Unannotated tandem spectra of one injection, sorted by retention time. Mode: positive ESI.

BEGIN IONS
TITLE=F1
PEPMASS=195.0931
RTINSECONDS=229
133.100 4
150.973 5
164.075 5
176.076 5
177.057 7
177.088 6
178.062 8
193.166 10
195.093 100
END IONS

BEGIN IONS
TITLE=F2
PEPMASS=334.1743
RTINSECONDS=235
130.164 88
149.068 56
208.113 43
249.150 49
293.173 100
308.902 84
326.912 66
332.205 70
END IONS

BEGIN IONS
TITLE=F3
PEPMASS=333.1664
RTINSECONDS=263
119.001 37
137.060 38
149.057 29
240.910 35
293.109 29
293.176 67
294.164 25
331.206 38
333.167 100
END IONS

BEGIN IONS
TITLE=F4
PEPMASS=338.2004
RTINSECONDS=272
138.065 51
150.021 29
153.074 32
208.953 28
210.953 26
249.073 22
249.164 25
279.087 28
293.170 100
294.179 20
338.197 59
END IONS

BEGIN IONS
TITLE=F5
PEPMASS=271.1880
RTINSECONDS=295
132.961 8
145.103 11
163.147 7
173.039 8
176.143 6
199.129 9
247.082 10
269.089 6
269.157 6
271.189 100
END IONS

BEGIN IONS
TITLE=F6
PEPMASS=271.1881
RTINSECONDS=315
87.055 5
158.158 8
173.095 5
195.132 4
235.129 5
238.729 5
252.195 7
269.171 4
269.205 4
271.190 100
END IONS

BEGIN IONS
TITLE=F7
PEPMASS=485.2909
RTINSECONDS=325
147.114 23
163.109 15
173.079 21
223.137 24
233.080 18
245.111 16
261.109 100
262.114 22
319.245 43
334.176 28
337.249 27
382.235 26
411.164 21
412.288 87
413.266 17
430.289 46
431.294 15
448.294 33
466.311 42
467.320 30
468.328 16
470.293 35
END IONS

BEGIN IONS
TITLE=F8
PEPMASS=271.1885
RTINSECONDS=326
109.066 3
121.065 4
122.069 2
199.068 4
209.007 3
209.160 2
251.205 4
255.168 2
266.090 2
269.174 3
271.188 100
END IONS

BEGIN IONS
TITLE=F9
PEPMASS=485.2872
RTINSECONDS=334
209.124 27
236.130 31
261.112 48
263.089 35
269.069 26
275.119 20
315.159 22
319.156 21
333.154 20
337.238 22
344.755 29
349.128 23
412.284 55
413.273 42
430.287 33
434.251 24
448.311 43
449.313 49
466.318 100
467.311 36
470.287 61
483.210 23
485.287 77
END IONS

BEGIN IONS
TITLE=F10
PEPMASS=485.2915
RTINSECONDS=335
152.993 27
158.081 21
173.072 40
209.132 16
244.177 26
245.081 22
259.136 23
261.111 50
275.120 38
311.190 16
319.247 16
337.240 23
359.216 29
363.022 25
399.232 27
412.285 69
413.280 33
414.270 18
430.297 44
431.302 46
448.304 85
466.320 100
467.316 20
473.266 25
476.278 23
END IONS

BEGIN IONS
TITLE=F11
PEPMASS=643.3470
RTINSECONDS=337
328.220 4
333.102 5
333.168 100
333.315 7
334.170 29
335.144 7
335.185 27
336.182 13
337.103 25
337.207 4
338.107 7
391.165 7
403.108 10
475.003 7
640.334 5
END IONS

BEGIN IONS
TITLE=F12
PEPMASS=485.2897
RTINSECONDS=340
158.081 12
173.133 11
177.127 13
198.114 10
199.147 13
209.133 30
215.176 12
217.156 12
223.148 15
227.142 27
238.145 11
239.179 12
241.197 12
261.106 17
295.248 13
319.242 44
337.253 50
338.257 23
355.261 12
412.286 69
413.281 82
430.295 62
431.296 45
448.304 67
449.311 19
452.274 15
466.314 100
467.317 45
468.245 12
468.327 17
470.289 33
471.292 19
474.259 10
476.280 9
476.785 24
485.286 29
END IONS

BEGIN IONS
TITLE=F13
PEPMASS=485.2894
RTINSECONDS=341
133.100 15
157.104 11
159.122 11
175.135 22
187.119 12
189.132 15
199.146 21
209.132 29
227.142 17
227.177 18
239.091 12
261.109 11
263.117 11
263.169 14
277.192 14
291.213 11
296.218 11
306.212 11
319.242 26
335.186 13
337.251 32
338.256 27
412.287 100
413.283 28
430.297 62
431.294 20
448.308 49
449.310 25
466.316 72
467.318 35
467.375 13
470.288 27
471.273 12
474.267 11
482.335 13
485.290 30
END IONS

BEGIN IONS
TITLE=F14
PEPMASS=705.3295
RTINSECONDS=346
83.878 9
163.111 14
245.095 7
261.081 37
262.088 9
279.090 36
297.100 23
298.108 6
355.187 8
357.091 15
375.104 26
391.285 9
393.116 28
394.106 8
395.233 6
413.197 8
427.140 6
443.196 6
449.188 8
469.229 12
483.205 100
484.209 12
485.212 11
487.176 6
487.220 9
489.229 7
505.140 18
520.204 6
541.156 18
597.225 18
598.224 6
651.299 6
653.287 20
654.284 12
657.316 8
705.324 6
END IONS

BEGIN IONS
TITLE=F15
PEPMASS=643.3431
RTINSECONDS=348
261.082 3
277.108 4
293.071 3
311.178 6
318.169 4
323.176 3
329.131 3
330.167 3
331.156 8
333.166 100
334.172 19
335.182 13
336.189 5
337.101 26
338.107 6
349.159 4
351.156 3
375.097 3
424.180 4
424.249 4
481.164 4
496.302 4
543.449 4
605.241 3
640.325 3
END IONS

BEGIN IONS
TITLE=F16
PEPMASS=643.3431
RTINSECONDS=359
210.131 5
267.166 4
277.102 6
297.098 5
311.186 7
313.196 4
333.102 4
333.168 100
333.216 5
334.172 19
335.131 3
335.177 8
336.190 3
337.107 24
338.105 9
413.249 3
520.139 4
643.334 3
END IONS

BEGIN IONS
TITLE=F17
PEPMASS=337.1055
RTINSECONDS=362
107.086 5
125.053 5
149.060 4
159.084 5
175.145 5
223.032 4
249.152 8
293.174 4
317.282 6
321.227 4
334.164 4
335.183 54
335.252 5
335.294 15
337.105 100
END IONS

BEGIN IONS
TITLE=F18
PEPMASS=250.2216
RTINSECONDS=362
105.072 37
107.090 39
115.051 61
117.070 33
123.082 66
128.062 33
136.090 100
137.101 58
143.083 57
147.080 24
149.095 84
150.104 52
163.111 25
164.120 62
168.141 27
171.118 29
177.130 31
191.968 37
233.101 36
235.203 32
248.130 35
248.233 27
250.224 83
END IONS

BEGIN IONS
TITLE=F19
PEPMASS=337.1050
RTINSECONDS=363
128.056 3
136.085 3
149.022 7
153.046 3
170.045 4
177.130 5
211.142 3
215.032 3
267.107 3
293.044 4
293.171 3
304.171 4
314.097 3
317.214 3
335.182 59
335.296 16
337.105 100
END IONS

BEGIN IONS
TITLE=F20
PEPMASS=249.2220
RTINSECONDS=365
93.071 7
105.070 6
109.065 6
123.081 7
135.078 5
136.089 10
137.096 12
147.112 7
149.094 5
150.106 9
161.094 5
163.016 7
163.034 9
163.112 7
166.955 7
177.134 6
193.123 5
199.067 7
218.194 7
247.131 22
247.175 13
247.208 26
249.222 100
END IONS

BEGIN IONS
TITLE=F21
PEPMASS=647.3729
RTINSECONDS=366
253.105 4
266.152 4
269.095 2
277.105 5
279.092 6
282.110 3
297.092 2
298.105 6
315.113 2
317.168 3
332.677 4
333.167 77
334.170 37
335.131 4
335.183 100
336.184 23
336.818 3
337.106 81
337.183 5
337.241 3
338.110 27
338.186 3
339.111 5
351.159 5
356.160 3
357.165 3
371.163 4
501.277 3
513.204 3
644.257 4
END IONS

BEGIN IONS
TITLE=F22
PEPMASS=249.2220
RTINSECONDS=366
124.081 5
135.081 7
136.091 6
137.100 11
143.082 6
146.012 10
147.081 5
150.114 10
154.127 5
163.012 5
163.110 5
165.097 7
177.128 5
203.146 6
207.011 5
207.175 5
225.092 7
247.129 12
247.164 9
247.208 13
249.222 100
END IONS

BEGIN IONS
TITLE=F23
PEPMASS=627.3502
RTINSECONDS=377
149.059 4
237.114 2
277.104 7
281.096 2
285.111 3
315.158 8
316.285 4
317.144 9
317.173 9
318.137 7
318.185 4
319.152 3
319.192 4
321.165 3
321.201 4
333.168 100
334.169 27
335.175 11
337.108 6
346.126 4
355.151 2
537.173 3
571.261 2
END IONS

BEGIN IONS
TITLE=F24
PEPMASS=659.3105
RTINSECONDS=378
293.070 9
311.076 17
333.167 27
334.169 11
347.190 6
347.226 7
348.241 4
349.141 100
349.228 3
350.144 24
351.146 10
351.182 13
351.212 7
353.165 4
367.144 33
367.453 5
368.149 9
371.166 4
385.151 13
386.164 7
504.211 7
585.230 6
641.314 6
641.392 6
644.357 5
645.302 4
659.309 55
END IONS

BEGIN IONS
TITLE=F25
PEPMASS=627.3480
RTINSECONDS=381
184.071 7
239.147 7
262.251 6
277.104 8
315.154 9
315.184 4
317.127 5
317.173 13
317.212 5
319.224 10
332.307 6
333.169 100
334.168 19
335.182 14
336.178 4
337.102 12
338.108 4
END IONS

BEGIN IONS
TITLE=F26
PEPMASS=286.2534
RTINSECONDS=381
95.083 9
109.103 4
117.069 13
119.085 6
121.013 3
121.104 4
126.130 6
129.071 5
133.101 7
135.049 5
149.057 4
159.014 5
161.003 5
161.091 4
171.017 4
179.049 4
212.144 6
224.150 6
241.110 6
245.160 8
247.051 4
247.129 8
284.233 5
286.253 100
END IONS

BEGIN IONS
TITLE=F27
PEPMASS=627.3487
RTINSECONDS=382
149.064 6
239.030 4
255.169 7
293.181 8
314.130 8
315.164 12
317.176 17
318.175 5
331.145 5
333.167 100
334.169 35
335.184 11
337.105 28
338.105 7
353.152 6
360.174 7
396.206 7
625.348 8
END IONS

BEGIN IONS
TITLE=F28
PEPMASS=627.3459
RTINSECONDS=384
163.113 9
309.236 8
315.159 42
316.163 11
317.109 10
317.169 5
318.172 10
333.167 100
334.174 29
335.178 9
337.105 61
338.112 11
338.157 5
347.106 7
415.322 9
477.994 10
497.180 9
609.282 8
625.277 8
END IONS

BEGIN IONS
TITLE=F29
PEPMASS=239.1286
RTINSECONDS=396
77.096 50
94.067 42
122.096 58
123.082 62
124.076 68
126.094 49
137.057 51
161.092 50
163.076 37
163.110 37
177.165 74
177.962 39
181.121 42
181.157 100
198.983 40
199.882 51
206.191 92
209.113 65
211.148 33
219.137 43
220.203 95
221.118 68
221.197 39
223.175 38
237.149 68
237.196 61
END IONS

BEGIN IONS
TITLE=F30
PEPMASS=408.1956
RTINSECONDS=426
145.064 6
147.082 33
148.086 11
163.077 8
167.074 8
169.103 8
177.125 7
181.062 9
181.154 9
187.110 12
195.018 8
201.132 6
203.149 8
217.044 10
219.175 16
229.082 11
234.122 13
248.093 10
255.048 13
255.090 13
261.070 7
273.050 11
277.070 8
291.191 6
293.097 26
295.080 8
307.148 13
311.107 9
317.237 10
329.117 17
353.173 10
381.162 11
388.078 7
390.192 12
405.263 10
408.199 100
END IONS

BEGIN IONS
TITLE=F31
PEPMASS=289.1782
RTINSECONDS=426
97.048 77
147.112 77
163.115 62
165.088 51
189.125 56
204.116 79
243.177 56
244.190 81
279.086 56
287.095 53
287.158 55
287.278 100
END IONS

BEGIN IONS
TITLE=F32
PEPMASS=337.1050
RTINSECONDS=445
163.017 4
165.087 4
171.113 3
179.080 4
181.104 4
221.118 6
235.169 3
293.173 4
315.144 5
335.129 5
335.180 6
335.223 6
335.298 5
337.105 100
END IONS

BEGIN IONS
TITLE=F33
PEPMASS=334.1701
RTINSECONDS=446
102.061 42
105.031 81
117.074 42
149.060 100
223.054 39
275.201 32
293.182 32
299.169 34
319.224 27
324.179 38
332.223 46
332.314 44
334.168 77
END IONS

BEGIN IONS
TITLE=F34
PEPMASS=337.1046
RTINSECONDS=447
111.120 5
127.036 5
137.105 4
139.100 5
151.068 5
158.080 6
161.143 5
190.014 5
190.162 5
197.013 4
203.109 5
211.126 5
221.119 3
246.033 5
261.165 4
273.041 5
293.169 5
309.688 5
317.185 3
317.243 4
320.296 4
335.126 8
335.180 10
335.218 7
335.253 7
335.305 6
337.105 100
END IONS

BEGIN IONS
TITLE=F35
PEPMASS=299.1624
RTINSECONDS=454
128.146 1
145.101 2
161.060 1
185.132 1
255.218 1
257.150 3
257.249 4
258.148 1
259.159 1
261.187 2
263.124 2
265.251 1
271.127 2
275.158 1
277.094 1
279.251 1
280.231 1
282.273 2
293.152 2
297.129 1
297.173 2
297.234 4
299.163 100
END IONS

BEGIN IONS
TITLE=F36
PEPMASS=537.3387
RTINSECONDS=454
119.085 2
153.160 5
155.071 3
161.100 3
186.084 2
219.156 3
221.118 7
221.159 4
223.095 3
223.240 4
241.252 10
259.170 6
259.263 2
261.105 13
262.116 4
263.196 6
264.124 2
265.182 4
265.212 5
271.197 3
277.183 3
279.196 2
279.227 5
299.164 13
300.164 6
301.142 17
329.204 5
338.105 2
343.166 2
349.267 2
425.215 4
465.236 2
534.304 3
534.376 2
535.290 3
537.341 100
END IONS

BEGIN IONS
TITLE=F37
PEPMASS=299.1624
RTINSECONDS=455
138.105 3
145.108 4
178.122 5
215.144 3
233.078 3
242.127 3
249.021 4
257.155 8
257.249 4
258.154 3
261.257 3
267.706 3
275.161 6
279.202 3
280.232 3
281.160 3
281.251 2
282.279 3
289.166 3
297.146 2
297.187 3
297.239 4
299.162 100
END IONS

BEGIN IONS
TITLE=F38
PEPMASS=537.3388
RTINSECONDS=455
127.047 3
179.102 2
184.073 3
186.087 4
214.118 3
215.094 2
221.118 2
222.132 3
223.238 3
259.131 3
259.167 6
261.114 7
261.193 2
261.228 3
262.200 3
263.192 5
264.202 2
269.208 3
281.247 4
287.149 3
288.937 3
299.165 6
300.175 4
301.140 6
302.147 5
303.150 5
331.179 4
334.068 3
425.200 4
461.260 2
510.797 4
517.364 3
537.339 100
END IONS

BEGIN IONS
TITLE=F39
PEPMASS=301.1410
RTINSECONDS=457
109.106 6
161.099 4
241.166 7
245.081 7
247.237 4
259.122 9
261.098 4
265.190 4
279.106 5
282.284 11
283.280 7
285.153 8
299.163 43
299.201 12
301.142 100
END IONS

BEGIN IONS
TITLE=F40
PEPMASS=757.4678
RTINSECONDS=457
119.090 6
184.071 8
335.705 7
361.226 9
365.136 6
400.248 4
419.226 6
435.222 4
497.288 5
510.246 6
754.534 7
757.471 100
END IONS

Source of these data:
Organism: Tunicata
Instrument: Bruker Maxis qTOF
Preparation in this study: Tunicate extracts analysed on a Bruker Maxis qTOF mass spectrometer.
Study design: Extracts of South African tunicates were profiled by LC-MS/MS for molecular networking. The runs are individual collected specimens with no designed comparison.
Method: Bruker Maxis qTOF
Setting: South Africa marine collection
Material: tunicate extract
Dataset: South African Tunicate Collection
